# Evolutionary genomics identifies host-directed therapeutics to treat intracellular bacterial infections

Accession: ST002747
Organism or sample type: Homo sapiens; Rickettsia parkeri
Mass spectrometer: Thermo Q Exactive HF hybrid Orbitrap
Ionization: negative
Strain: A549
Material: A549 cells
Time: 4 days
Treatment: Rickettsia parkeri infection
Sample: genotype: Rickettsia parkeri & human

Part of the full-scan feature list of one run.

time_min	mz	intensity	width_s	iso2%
9.46	280.1038	1.1e6	2	-
9.46	96.9665	7.7e5	4	-
9.46	378.0808	4.4e5	3	-
9.46	252.9520	2.3e5	4	-
9.46	176.8911	1.1e5	2	-
9.46	590.1943	1.1e5	2	-
9.46	446.8209	1.0e5	6	-
9.48	189.0516	3.6e5	4	-
9.48	474.0789	2.7e5	3	-
9.48	369.0583	2.2e5	3	-
9.48	572.0562	2.0e5	3	-
9.48	96.9525	1.2e6	7	-
9.48	179.1420	1.1e6	3	-
9.48	171.0410	6.8e5	3	-
9.48	278.1252	6.2e5	3	-
9.48	271.0813	5.8e5	3	-
9.48	131.0825	4.1e5	3	-
9.48	138.1264	3.5e5	3	-
9.48	467.0351	3.0e5	3	-
9.48	261.0727	2.3e5	4	-
9.48	376.1020	2.3e5	3	-
9.48	565.0119	2.1e5	3	-
9.48	277.1188	1.6e5	3	-
9.48	662.9893	1.0e5	3	-
9.49	96.9878	1.1e6	2	-
9.49	287.0285	3.7e5	3	-
9.49	194.8981	3.2e5	7	-
9.49	121.0294	1.6e5	22	-
9.49	138.9847	1.4e5	25	-
9.49	178.1357	9.5e4	3	-
9.49	219.1099	9.1e4	3	-
9.50	260.0887	1.0e5	3	-
9.51	126.9049	8.6e5	32	-
9.51	237.8975	3.3e5	8	-
9.51	194.9979	2.9e5	5	-
9.51	432.5767	1.6e5	4	-
9.51	191.0237	1.0e5	3	-
9.52	96.9869	1.3e6	3	-
9.52	454.9764	3.6e5	3	-
9.52	242.1509	3.3e5	7	-
